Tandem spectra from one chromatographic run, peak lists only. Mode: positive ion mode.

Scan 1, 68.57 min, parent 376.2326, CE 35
113.0864 7
121.0906 6
124.9641 11
159.1799 12
180.9302 6
195.0541 9
205.9689 6
222.2696 7
228.9471 6
241.1150 11
286.0616 10
291.9621 6
294.1270 6
299.7000 16
301.8030 12
311.3022 7
323.3732 8
324.9756 6
326.2996 17
334.9899 8
358.0894 100
358.9499 45

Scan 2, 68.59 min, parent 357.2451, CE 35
133.0099 5
190.9217 8
194.9950 12
205.1255 6
211.0668 4
229.1159 7
251.2185 10
265.2336 5
267.3191 5
271.0889 4
284.8831 6
287.6899 7
294.6769 6
310.0275 13
313.1665 9
317.9918 5
323.2604 45
324.1321 5
329.2910 5
340.7419 35
341.3878 100
350.3298 8

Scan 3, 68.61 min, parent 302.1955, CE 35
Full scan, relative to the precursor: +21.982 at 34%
96.8617 16
108.8942 4
156.0312 4
157.0783 5
166.9676 7
168.8802 5
253.1831 8
254.9994 3
256.1920 3
260.2021 7
267.0608 18
270.2678 3
271.0997 9
284.3163 48
285.1102 100

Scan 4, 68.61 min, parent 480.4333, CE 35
158.9014 12
235.1416 9
238.1500 9
251.1147 13
260.1041 10
334.1367 11
348.4206 21
357.2598 8
363.9870 7
379.4263 8
395.2986 9
420.0888 28
422.3217 7
423.2347 15
426.3098 10
439.8437 9
442.8938 9
444.6849 11
448.2794 18
462.0768 100
463.0686 44
463.8304 11

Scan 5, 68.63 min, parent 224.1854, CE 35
182.8745 100
200.9429 7
206.1659 6
207.0507 80
208.1224 21

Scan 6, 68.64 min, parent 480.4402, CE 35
236.1719 11
263.9235 12
270.7034 9
327.1203 11
336.1058 14
366.2867 14
375.2448 9
381.3289 14
392.3040 10
393.2454 12
417.0747 13
419.3804 8
420.7003 15
421.3218 16
431.0021 15
436.4780 16
439.0719 20
443.2717 28
444.0563 19
444.9372 16
462.2505 100
463.2133 34

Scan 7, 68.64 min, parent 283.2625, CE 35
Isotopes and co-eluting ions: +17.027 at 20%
95.0352 14
96.9246 6
108.9683 17
111.0777 5
121.1253 9
123.0939 12
124.9199 6
135.1143 21
136.9238 8
149.1601 16
163.0225 8
168.9680 5
183.0121 6
191.1630 4
209.1060 12
225.1181 7
237.0606 8
241.1940 5
247.2963 33
265.1056 100
267.1537 10
268.0315 5

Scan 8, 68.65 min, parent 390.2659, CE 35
124.0866 4
136.8357 14
193.1363 5
233.9608 8
252.9525 5
268.2139 5
269.2784 6
278.2644 5
297.1088 8
309.2158 5
313.1337 6
315.7107 6
327.0305 5
341.2104 100
346.3315 10
349.1528 10
354.2777 17
355.0797 34
357.2536 12
359.3480 6
372.2889 42
373.1700 39

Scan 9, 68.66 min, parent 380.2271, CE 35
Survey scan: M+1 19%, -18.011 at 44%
143.0793 5
145.1542 8
233.9086 6
275.1417 5
290.9952 5
297.0828 7
302.8643 4
316.0914 7
320.3275 5
335.2348 8
339.0378 11
344.2253 17
345.2138 5
362.2761 100
363.1943 33

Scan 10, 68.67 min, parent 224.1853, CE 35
182.9461 100
200.9165 4
206.2025 7
207.1155 62
208.1070 19
210.1071 4

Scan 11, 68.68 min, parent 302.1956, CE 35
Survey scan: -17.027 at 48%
97.0894 12
112.9664 6
156.8331 4
226.7721 9
253.2803 5
261.0514 5
266.8740 10
271.1299 7
281.1573 3
284.2462 22
285.0436 100

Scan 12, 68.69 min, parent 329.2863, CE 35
111.0660 4
136.9749 9
146.9516 4
165.1444 4
174.8917 6
176.9025 5
181.1279 5
183.0724 8
187.0524 8
197.1037 8
251.0261 23
253.0145 50
255.2023 18
271.2183 5
283.0238 9
287.3591 5
288.0510 8
293.0715 5
297.2847 10
311.1627 100
312.2171 5
319.7721 5

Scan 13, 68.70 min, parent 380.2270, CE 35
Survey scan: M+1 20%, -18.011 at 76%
168.8015 5
178.1330 4
180.8058 4
194.2009 4
209.0451 3
212.2058 4
220.1912 7
255.1652 3
277.2238 6
279.1675 6
291.3203 5
307.9266 5
323.3248 6
332.8134 4
339.0032 6
344.1882 5
345.1907 13
352.3395 4
360.9325 4
362.3717 100
363.3025 34
373.4248 5

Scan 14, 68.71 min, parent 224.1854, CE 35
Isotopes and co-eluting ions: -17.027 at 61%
182.9283 100
200.8310 6
206.1069 7
207.0955 83
208.0790 21

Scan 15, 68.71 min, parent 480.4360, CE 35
225.2455 22
235.1393 15
262.1437 16
309.3026 14
344.3277 18
364.3001 9
380.3669 10
392.3765 10
406.0228 23
411.9775 12
419.4411 27
420.3669 35
421.4859 14
422.4279 14
426.4035 16
431.1506 14
435.2521 30
439.1176 26
445.3109 11
462.2561 100
463.0540 77
473.9999 10

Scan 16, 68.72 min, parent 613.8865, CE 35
194.0752 44
244.1402 34
267.1165 53
303.2551 38
311.2165 29
325.1185 100
354.8464 28
409.2878 35
421.0846 27
439.2461 39
455.4733 38
465.4748 41
482.2820 28
527.4849 36
537.2920 42
553.3466 33
568.0784 42
575.7747 45
577.2102 46
583.4901 27
594.8034 27
595.5864 82

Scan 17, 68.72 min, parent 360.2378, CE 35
111.0977 7
122.9409 13
133.0266 5
136.8183 4
192.0203 4
211.0575 4
226.8633 6
251.1210 7
257.2825 6
266.2176 7
277.1953 5
296.1744 17
309.2647 4
310.9883 7
314.3214 9
324.2950 25
325.2400 27
331.2705 5
332.2530 6
342.2309 100
343.2268 26
344.6581 12

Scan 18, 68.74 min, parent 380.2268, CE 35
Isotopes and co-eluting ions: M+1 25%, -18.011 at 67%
112.9592 12
123.0461 19
194.2243 19
201.1382 16
268.3270 11
285.0836 21
289.8792 19
292.0019 13
295.3535 19
304.1703 17
318.1459 13
320.2885 11
322.3029 20
334.0609 13
345.1092 38
348.2734 21
351.1237 13
352.3972 31
359.6573 42
361.1937 13
362.2192 100
363.1528 79

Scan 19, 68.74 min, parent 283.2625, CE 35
93.0463 8
94.9912 19
96.9163 9
108.9948 11
121.0734 19
123.0108 17
135.1430 23
149.0399 16
151.1743 7
154.9939 7
162.9938 17
168.8119 7
177.0882 13
185.1319 9
225.1353 9
227.0214 11
236.9341 9
241.2701 7
247.2324 54
255.1515 6
265.1525 100
267.0836 26

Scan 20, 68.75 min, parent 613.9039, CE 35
307.2730 67
321.0684 70
323.3473 34
366.1270 69
397.2723 71
411.3555 51
425.3224 100
426.1505 45
437.2537 54
449.7957 33
451.1949 41
483.4128 35
513.2654 73
523.3438 39
553.5306 92
559.5079 43
567.5875 90
569.6089 37
575.3983 40
577.1750 49
581.2989 51
595.2348 84

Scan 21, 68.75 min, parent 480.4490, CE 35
181.0383 41
205.0853 29
241.2950 19
266.2571 28
291.0405 33
346.8795 19
350.1044 20
361.0782 18
364.0979 27
375.2919 32
382.1850 22
406.2948 70
413.4999 26
417.1273 18
418.9352 31
431.5109 30
434.1713 33
443.9289 30
444.8646 40
450.0692 38
462.3015 100
463.1324 94

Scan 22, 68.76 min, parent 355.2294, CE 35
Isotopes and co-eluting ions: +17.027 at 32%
183.0058 4
267.1106 9
314.1461 9
331.9677 4
337.3434 100

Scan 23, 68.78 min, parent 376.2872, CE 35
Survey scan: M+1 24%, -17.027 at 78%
107.0101 6
112.9373 28
123.0010 6
139.1057 8
141.1061 5
168.9126 5
191.0042 9
230.9817 18
236.8686 15
252.1941 7
272.9326 9
288.3401 8
318.2557 5
323.2379 19
326.8391 6
333.9326 10
340.1049 8
341.2542 100
358.1868 93
358.9887 84
359.6544 17
367.4128 16

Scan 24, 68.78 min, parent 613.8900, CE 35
181.0735 13
221.2146 12
277.1173 18
311.1532 65
334.1585 25
351.3240 21
363.3895 23
365.0529 14
377.1542 19
427.8130 13
441.3668 14
467.3972 17
481.3889 18
525.1892 35
553.4965 68
555.1277 24
567.8771 34
576.5562 21
590.5920 16
595.2164 100
596.2510 79
597.2213 25

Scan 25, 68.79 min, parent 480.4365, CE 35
152.8431 10
253.0851 5
266.3183 11
276.9788 5
281.0845 6
295.2569 11
296.9488 9
337.3596 12
364.2588 16
377.0236 10
379.1566 13
392.2874 15
409.3651 13
421.4670 7
423.2549 22
434.1982 10
438.4852 17
439.2381 13
443.8427 16
451.9403 25
462.4020 100
463.0221 9

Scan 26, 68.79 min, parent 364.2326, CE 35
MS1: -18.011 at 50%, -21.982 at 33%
169.0761 7
180.9668 6
205.1952 10
214.9940 5
234.2186 7
242.2350 14
260.2036 5
272.8998 6
279.3469 5
285.8345 7
286.9316 18
297.3653 5
302.8138 6
306.2368 16
312.9247 11
322.3375 15
323.0218 5
329.3697 6
336.3236 9
336.9592 6
346.2731 100
347.3689 18

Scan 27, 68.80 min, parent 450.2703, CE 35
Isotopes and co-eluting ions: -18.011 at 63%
129.0458 26
155.0719 19
162.1234 24
169.1514 14
197.2248 19
199.8814 12
208.9378 23
280.2055 15
301.0500 20
341.0209 38
360.4276 29
380.0552 15
386.4174 20
390.4160 43
398.4508 27
406.2897 21
407.1326 16
408.8127 33
414.3395 55
431.2142 12
432.1625 100
432.7633 31

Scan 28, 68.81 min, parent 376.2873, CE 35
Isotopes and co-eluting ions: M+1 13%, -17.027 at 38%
112.8458 37
182.9633 20
225.0967 28
241.2224 16
248.0392 10
255.1687 10
260.9498 17
263.1046 23
283.0275 21
289.2225 17
292.1467 28
295.2871 24
308.2490 36
317.2315 22
321.1100 11
323.3790 12
332.3473 14
334.0577 12
334.9033 27
340.9705 100
344.9997 35
348.2909 14

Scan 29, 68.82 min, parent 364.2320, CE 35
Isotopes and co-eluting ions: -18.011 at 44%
123.0394 25
139.0300 31
200.9970 16
205.1745 17
224.0945 12
241.2764 10
251.8512 19
262.2643 14
264.9854 22
276.2986 25
278.1460 11
284.7262 10
286.9509 68
307.9966 14
310.3576 15
318.0818 25
320.9250 28
322.9128 24
332.8231 15
337.2589 9
346.1451 100
347.2564 70

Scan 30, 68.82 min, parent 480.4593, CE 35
181.0282 12
221.0303 13
255.8607 13
288.0622 10
288.8239 15
305.3161 24
331.9222 13
333.3447 9
337.4012 11
365.3318 13
381.0281 11
391.2781 12
417.1817 16
419.4345 12
420.1780 17
422.1181 9
430.9914 13
444.1341 37
445.1101 38
460.3572 24
462.5064 100
463.3229 26

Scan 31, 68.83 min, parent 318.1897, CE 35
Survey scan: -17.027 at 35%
109.1098 5
136.9881 4
154.9197 5
156.8999 5
165.0492 5
168.8439 6
183.2211 5
193.2075 4
199.0922 5
202.9225 14
207.0960 4
212.8664 4
241.2209 5
241.9587 4
242.7459 7
256.1792 5
260.9810 5
273.9046 6
277.0824 6
283.0020 21
286.8919 16
301.1458 100

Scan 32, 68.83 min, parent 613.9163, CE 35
193.2254 37
211.0373 78
251.1623 81
293.1978 39
295.2374 55
307.3255 39
349.3060 37
373.0052 47
394.3544 38
399.6761 38
411.3564 66
441.0830 52
451.2542 48
467.5505 100
470.1509 56
481.0516 39
497.5355 63
498.9020 43
553.4243 76
554.9406 71
595.2772 71
596.3522 94

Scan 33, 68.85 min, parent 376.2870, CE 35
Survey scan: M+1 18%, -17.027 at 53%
110.9880 9
126.8942 10
153.0193 13
169.0544 15
207.1707 12
228.8431 11
245.2191 15
249.0991 15
288.2431 19
293.0273 16
295.0819 13
296.1331 12
299.0774 18
318.0084 14
320.0802 18
327.3958 25
330.2968 18
336.1293 11
341.0930 92
344.9142 20
358.1360 100
359.1995 71

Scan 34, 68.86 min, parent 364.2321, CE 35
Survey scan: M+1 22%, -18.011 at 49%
105.0825 12
113.0913 6
140.9677 11
152.8473 6
174.1062 9
177.8949 10
178.9706 7
184.0987 12
209.9847 10
215.2161 6
273.2187 7
276.1911 9
287.1595 57
294.0739 10
306.2665 8
310.2675 9
319.1960 17
320.0068 14
320.8041 18
336.1996 9
346.1333 100
347.0822 42

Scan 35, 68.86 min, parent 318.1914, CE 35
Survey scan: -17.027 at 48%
98.8679 10
113.0097 4
123.0842 3
125.0667 3
127.1314 3
153.0133 4
156.9163 3
168.9127 10
200.9433 6
203.0358 8
240.9439 7
243.2437 3
251.7991 5
255.0707 8
256.1255 11
259.1474 8
267.1293 3
283.0305 36
287.0884 13
300.1732 100
301.0880 98

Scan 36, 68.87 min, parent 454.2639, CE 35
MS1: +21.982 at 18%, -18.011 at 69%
170.0749 17
179.9904 16
201.1165 20
210.0551 14
238.1921 20
268.0786 13
295.1168 16
309.1546 16
312.1958 20
349.7749 13
366.2653 22
390.3900 16
394.0972 52
395.3601 25
396.2420 14
402.6703 31
405.1221 12
408.3255 52
419.4973 34
422.4278 17
436.3362 100
437.2926 22

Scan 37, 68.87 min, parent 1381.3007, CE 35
1277.2592 19
1300.8158 100

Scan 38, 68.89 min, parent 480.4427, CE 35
221.0603 16
239.1544 13
247.8794 13
306.2681 15
333.3599 14
363.3734 16
364.2645 26
376.0476 15
379.3634 56
400.9249 14
406.9214 12
416.8806 26
423.2656 21
435.1023 40
437.3964 17
438.8988 22
445.4071 11
450.7182 15
462.0900 100
462.9857 29
463.6754 13
464.3871 13

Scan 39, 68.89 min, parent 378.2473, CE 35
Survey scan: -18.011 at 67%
115.0964 9
123.0791 14
135.0635 5
145.0547 18
209.1916 6
216.7681 30
236.8952 5
255.0053 8
263.1677 17
281.1375 8
289.2916 20
291.3271 9
292.9287 5
309.2734 5
320.1633 6
328.8184 10
331.8488 11
343.0309 28
350.0541 10
360.2408 95
361.1611 100
368.8270 18

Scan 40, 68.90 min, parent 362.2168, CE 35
105.0375 6
121.0752 4
128.8368 6
153.0825 5
175.0888 5
181.0686 8
207.8938 5
231.0168 5
232.0491 8
251.3004 5
265.1840 6
280.0222 7
285.2472 5
295.2337 9
299.0394 12
312.2029 8
321.2639 9
326.9132 22
332.2408 6
340.7620 5
344.1144 100
345.0113 32

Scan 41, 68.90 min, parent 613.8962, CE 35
221.0711 26
237.1150 33
307.1145 30
309.3187 29
381.2393 24
383.2962 100
393.2376 29
398.9489 29
405.4019 65
439.2083 49
455.4380 24
470.3620 55
490.9573 29
496.4024 28
515.8975 38
520.1962 40
536.6608 49
554.4276 55
566.8682 38
578.3690 50
595.2833 58
596.2009 94

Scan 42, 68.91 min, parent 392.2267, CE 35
148.9044 100
150.0742 59
167.0409 34
168.1142 8
168.9018 6
218.9098 5
248.0810 8
260.7701 14
261.9808 14
278.7530 15
279.8177 14
290.0583 4
314.2772 6
315.2545 4
340.9865 4
343.1794 8
346.3641 6
350.9047 7
364.9136 4
371.9919 4
374.3959 41
383.8463 4

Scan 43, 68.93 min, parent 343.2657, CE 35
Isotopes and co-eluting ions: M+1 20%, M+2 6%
307.1786 3
325.2154 100

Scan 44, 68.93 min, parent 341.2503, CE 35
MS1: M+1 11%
135.0758 4
305.2267 5
323.2777 100

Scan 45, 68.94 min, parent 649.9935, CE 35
197.0690 34
264.9894 26
313.2965 40
318.7373 34
334.2814 34
385.4278 27
401.2936 36
403.4191 29
421.0934 73
451.1325 45
463.5117 18
517.5445 41
519.1494 19
537.4133 19
555.4547 24
589.3298 38
591.3511 41
609.2673 40
614.1575 35
619.4377 28
631.4516 100
632.1893 46

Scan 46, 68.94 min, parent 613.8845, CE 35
264.0404 40
266.1576 54
303.0960 28
391.4147 31
399.3687 36
427.1494 30
455.0466 42
470.5065 30
476.0588 43
481.2609 35
505.0807 32
517.8783 26
524.1312 30
553.2700 77
554.6042 31
555.6959 35
568.0606 64
576.9150 41
581.5059 39
582.2617 43
595.4287 100
596.4835 44

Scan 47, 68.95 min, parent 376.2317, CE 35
126.9874 12
146.9956 4
181.1980 8
195.1264 5
200.2153 5
226.8837 10
263.2762 7
285.0554 22
292.9409 5
298.6714 18
301.0501 9
312.8964 4
331.0630 14
333.3508 7
334.7038 26
340.2743 25
341.1733 52
341.9605 6
347.9346 7
349.1734 7
358.2435 100
359.0929 70

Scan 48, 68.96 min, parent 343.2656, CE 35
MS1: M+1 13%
307.2651 3
325.2242 100

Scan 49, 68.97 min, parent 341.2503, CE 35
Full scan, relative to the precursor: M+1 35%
121.1201 3
135.0736 3
149.1409 3
247.3094 4
305.1211 4
323.1935 100

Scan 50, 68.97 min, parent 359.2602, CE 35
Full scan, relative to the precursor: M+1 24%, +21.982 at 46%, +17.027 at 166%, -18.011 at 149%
123.0391 3
231.1534 4
251.3130 7
265.2530 8
275.1376 3
313.1368 17
315.3545 5
317.3370 4
323.1588 7
341.3042 100

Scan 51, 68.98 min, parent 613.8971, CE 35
307.3677 45
311.3657 26
323.3416 33
341.3443 30
349.3243 33
351.2694 32
403.3748 36
412.2177 31
441.4765 75
473.2601 27
481.0510 41
483.3249 26
484.2068 39
494.4324 27
535.4422 31
542.4880 44
546.8976 25
550.1339 30
553.4724 28
578.0048 36
582.8441 47
595.5376 100

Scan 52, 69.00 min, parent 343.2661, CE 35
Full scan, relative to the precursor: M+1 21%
325.2336 100

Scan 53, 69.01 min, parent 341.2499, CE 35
120.9146 3
135.1182 3
247.2940 5
305.3693 3
323.1888 100

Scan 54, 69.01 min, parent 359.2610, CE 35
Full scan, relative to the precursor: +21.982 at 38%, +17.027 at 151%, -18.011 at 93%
125.1402 3
237.1880 6
251.2089 9
271.1546 4
285.1904 4
313.2628 9
322.7330 8
341.2403 100
342.2173 4
343.1240 9

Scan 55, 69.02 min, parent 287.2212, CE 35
125.0161 11
129.1453 7
130.8830 7
133.1607 12
155.1382 6
174.9766 55
187.0236 10
211.1526 6
217.1933 13
223.1447 15
224.9853 43
231.0920 8
241.1167 12
243.7369 10
245.8291 14
247.0197 7
255.2443 79
259.2321 35
268.1820 6
269.0952 100
270.1063 12
273.3297 18

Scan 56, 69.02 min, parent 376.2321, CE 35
127.0237 13
149.1183 6
167.1374 7
186.9187 8
213.0411 5
226.8102 8
230.8727 4
248.2533 8
281.1560 6
299.1840 8
304.1686 11
310.2924 7
313.2133 8
316.0632 18
317.1326 6
327.3456 32
330.6961 13
341.3265 54
353.3467 4
358.2201 100
359.0900 79
362.1536 23

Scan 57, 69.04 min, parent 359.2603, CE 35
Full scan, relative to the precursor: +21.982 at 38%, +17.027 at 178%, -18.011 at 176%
251.2088 7
313.1344 12
323.2162 6
341.1829 100

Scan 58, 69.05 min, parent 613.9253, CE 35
294.9828 33
313.1806 33
335.2480 30
341.1840 28
354.8398 35
366.4311 39
381.3096 49
413.3541 26
427.0635 24
439.4124 39
441.9120 35
469.2921 25
481.1641 61
525.2954 39
535.3107 25
540.4119 25
553.1607 53
568.1351 27
568.9910 37
575.3434 41
595.5258 44
596.2408 100

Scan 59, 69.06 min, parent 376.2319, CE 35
112.8817 7
124.9053 9
127.0187 5
130.8402 4
162.9995 6
179.1063 9
185.2228 5
205.8245 6
221.1596 5
227.1410 6
249.0868 4
273.1131 6
279.2118 7
300.1148 22
312.8982 6
319.2851 12
327.2579 13
335.2069 14
341.2314 46
344.8036 9
358.4244 100
359.3540 17

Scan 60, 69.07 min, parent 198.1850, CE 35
66.9474 11
68.9013 48
71.0732 14
72.0618 14
79.0250 20
80.9759 47
82.9652 100
85.9928 13
92.8786 44
95.0779 43
96.9119 79
99.9884 27
106.9523 48
109.0334 18
111.0204 35
114.0457 31
121.0088 38
124.9655 24
128.0472 35
139.0348 13
142.1169 12
180.1261 14

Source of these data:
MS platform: LTQ-FT (Thermo Fisher Scientific)
Run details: blank injection
Dataset: LC-MS analysis of parsley
